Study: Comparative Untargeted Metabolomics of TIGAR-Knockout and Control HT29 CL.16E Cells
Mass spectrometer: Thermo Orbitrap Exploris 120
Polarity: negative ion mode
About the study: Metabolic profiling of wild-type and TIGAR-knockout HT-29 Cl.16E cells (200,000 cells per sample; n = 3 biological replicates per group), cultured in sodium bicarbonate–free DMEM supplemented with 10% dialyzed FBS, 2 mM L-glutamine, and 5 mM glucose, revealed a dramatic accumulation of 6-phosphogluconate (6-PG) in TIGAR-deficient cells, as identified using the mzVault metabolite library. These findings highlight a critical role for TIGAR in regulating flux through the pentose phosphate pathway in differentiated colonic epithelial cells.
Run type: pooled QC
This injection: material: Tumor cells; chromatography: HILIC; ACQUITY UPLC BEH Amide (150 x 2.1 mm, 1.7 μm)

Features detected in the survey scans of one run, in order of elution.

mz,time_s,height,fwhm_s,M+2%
82.0298,217,4.2e5,6,-
145.0255,217,1.8e6,2,-
101.0357,217,9.1e5,2,-
199.0724,217,3.1e6,2,-
360.0850,217,1.8e6,2,-
88.0040,217,1.6e6,2,-
181.0290,217,8.9e5,2,-
513.0868,217,8.3e5,2,-
258.1095,217,6.9e5,2,-
173.0819,217,6.4e5,2,-
314.1357,217,6.1e5,2,-
362.0816,217,5.0e5,2,-
279.0625,217,4.5e5,2,-
243.0809,218,2.6e6,2,-
291.0405,218,8.7e5,2,-
144.0667,218,5.4e5,2,-
154.9474,218,4.5e5,4,-
319.0247,218,3.4e6,3,4
215.0559,218,7.1e5,2,-
191.0245,218,6.1e5,2,-
214.8327,218,5.2e5,4,-
387.0596,218,4.2e5,3,-
328.0454,218,1.0e6,2,-
232.9833,218,9.8e5,1,-
464.0800,218,9.4e5,4,-
287.0860,218,7.7e5,5,-
485.0738,218,6.6e5,1,-
444.9914,218,6.1e5,1,-
212.8348,218,4.9e5,4,-
96.9776,218,4.6e5,4,-
217.0830,219,3.5e6,2,-
182.0320,219,1.5e6,2,-
185.0221,219,1.2e6,2,-
187.0724,219,9.6e5,2,-
113.0357,219,2.8e6,2,-
369.1777,219,2.5e6,2,-
105.0194,219,1.6e6,2,-
104.0353,219,1.4e6,2,-
84.0455,219,1.1e6,2,-
355.0021,219,8.4e5,2,-
266.0341,219,6.0e5,2,-
345.0870,219,5.1e5,2,-
257.0893,219,4.5e5,2,-
347.0550,219,4.5e5,5,-
322.1148,219,4.3e5,2,-
109.9421,219,3.9e5,5,-
72.9931,220,3.4e6,8,-
238.0254,220,2.7e6,3,-
134.0473,220,2.6e6,6,-
286.0504,220,2.2e6,6,-
190.0360,220,2.1e6,2,-
123.9021,220,1.9e6,9,-
377.0659,220,1.8e6,2,-
210.0172,220,1.7e6,3,-
352.0274,220,1.7e6,7,-
272.0349,220,1.6e6,8,-
144.0303,220,1.6e6,8,-
114.9363,220,1.6e6,4,-
126.0197,220,1.5e6,3,-
325.1845,220,1.2e6,6,-
183.0775,220,1.1e6,4,-
240.0221,220,9.7e5,2,-
132.8679,220,9.5e5,5,-
313.1408,220,9.2e5,2,-
240.0625,220,9.0e5,4,-
167.0463,220,8.5e5,3,-
134.8653,220,7.3e5,5,-
298.0491,220,7.2e5,1,-
309.9704,220,6.5e5,4,-
88.9880,220,6.0e5,9,-
252.0627,220,6.0e5,4,-
561.1679,220,5.8e5,1,-
163.0250,220,5.7e5,9,-
78.9591,220,5.6e5,5,-
267.0544,220,5.6e5,2,-
685.2011,220,5.5e5,2,-
126.0561,220,5.2e5,11,-
141.0194,220,5.2e5,10,-
240.0436,220,4.6e5,2,-
376.0800,220,2.6e6,2,-
116.0506,220,2.6e6,3,-
261.0551,220,2.2e6,6,-
213.0171,220,2.1e6,5,-
120.0316,220,1.9e6,4,-
100.0040,220,1.7e6,5,-
215.0675,220,1.6e6,2,-
435.0285,220,1.6e6,2,-
310.1410,220,1.6e6,3,-
255.9913,220,1.6e6,2,-
658.0235,220,1.4e6,2,-
659.0245,220,1.4e6,3,-
437.0256,220,1.3e6,2,-
257.9885,220,1.2e6,2,-
342.0778,220,1.2e6,3,-
99.0088,220,1.2e6,5,-
463.0962,220,1.2e6,2,-
100.9337,220,1.2e6,4,-
300.0676,220,1.1e6,3,-
130.0146,220,1.0e6,2,-
127.0135,220,9.8e5,5,-
423.0488,220,9.7e5,3,-
304.0247,220,9.6e5,1,-
274.0504,220,9.0e5,6,-
159.0299,220,8.7e5,4,-
204.0877,220,8.5e5,2,-
129.0194,220,8.0e5,5,-
371.9973,220,7.9e5,4,-
346.1166,220,7.9e5,4,-
472.0010,220,7.7e5,3,-
254.0233,220,7.6e5,3,-
397.0727,220,7.3e5,3,-
348.1326,220,7.3e5,5,-
642.0740,220,7.0e5,2,-
489.9679,220,6.3e5,2,-
314.0834,220,6.3e5,5,-
277.0961,220,6.1e5,2,-
253.9526,220,5.6e5,5,-
661.0220,220,5.5e5,2,-
283.0508,220,5.4e5,2,-
127.0514,220,5.3e5,2,-
188.0566,220,5.3e5,3,-
344.0748,220,5.0e5,4,-
363.1112,220,4.9e5,3,-
335.0803,220,4.7e5,7,-
151.0514,220,4.7e5,1,-
160.0075,220,4.5e5,4,-
506.1023,220,4.3e5,3,-
224.0929,220,4.2e5,6,-
337.3116,220,4.0e5,7,-
452.9924,220,2.7e6,4,-
371.1042,220,1.8e6,2,35
139.0134,220,1.7e6,4,-
200.0200,220,1.2e6,4,-
309.1012,220,1.1e6,5,-
495.9984,220,1.0e6,3,-
490.9660,220,1.0e6,3,-
208.9348,220,8.2e5,5,-
375.1434,220,8.0e5,1,-
469.1414,220,8.0e5,5,-
328.9010,220,7.5e5,2,-
492.9628,220,7.4e5,3,-
226.0277,220,6.9e5,7,-
431.1489,220,5.8e5,14,-
268.1303,220,5.3e5,4,-
239.1039,220,4.4e5,4,-
454.9886,221,3.5e6,3,34
199.0304,221,2.7e6,5,-
152.9959,221,2.4e6,2,-
260.0235,221,1.8e6,2,-
339.1994,221,1.5e6,5,-
200.0176,221,1.5e6,5,-
488.9688,221,1.1e6,2,-
255.9486,221,7.5e5,3,-
498.9965,221,7.0e5,2,-
358.0692,221,6.4e5,2,-
496.9974,221,5.8e5,2,-
491.9653,221,5.4e5,2,-
499.9928,221,5.2e5,5,-
171.0664,221,5.0e5,7,-
270.0541,221,4.9e5,2,-
357.0770,221,4.2e5,3,-
117.0193,221,2.7e6,3,-
145.0143,221,1.3e6,4,-
307.9745,221,1.0e6,3,-
201.0274,221,9.4e5,5,-
125.9001,221,9.1e5,9,-
270.0732,221,8.9e5,3,-
259.0394,221,8.1e5,5,-
516.0860,221,7.8e5,2,-
425.1231,221,7.8e5,5,-
215.0141,221,7.8e5,7,-
320.0674,221,7.4e5,3,-
201.0399,221,6.4e5,2,-
295.0857,221,6.1e5,4,-
319.0150,221,5.8e5,5,-
95.9761,221,5.5e5,3,-
311.1689,221,5.2e5,4,-
227.9607,221,2.7e6,2,-
382.9944,221,2.4e6,2,-
384.9904,221,2.1e6,1,-
129.0324,221,1.7e6,2,-
306.0832,221,1.6e6,2,-
239.0037,221,1.4e6,2,-
194.9967,221,1.2e6,2,-
176.9861,221,1.2e6,2,-
497.9950,221,8.9e5,5,-
203.0740,221,8.3e5,4,-
157.0506,221,7.3e5,22,-
255.0876,221,6.3e5,4,-
473.9976,221,5.3e5,4,-
570.0798,221,4.4e5,2,-
196.0014,221,4.3e5,3,-
200.0489,221,4.2e5,2,-
139.9381,221,4.2e5,10,-
321.0636,222,2.6e6,3,-
313.0235,222,1.7e6,2,-
376.0259,222,1.4e6,2,-
150.0173,222,1.2e6,2,-
185.9939,222,1.1e6,2,-
449.0805,222,1.1e6,2,-
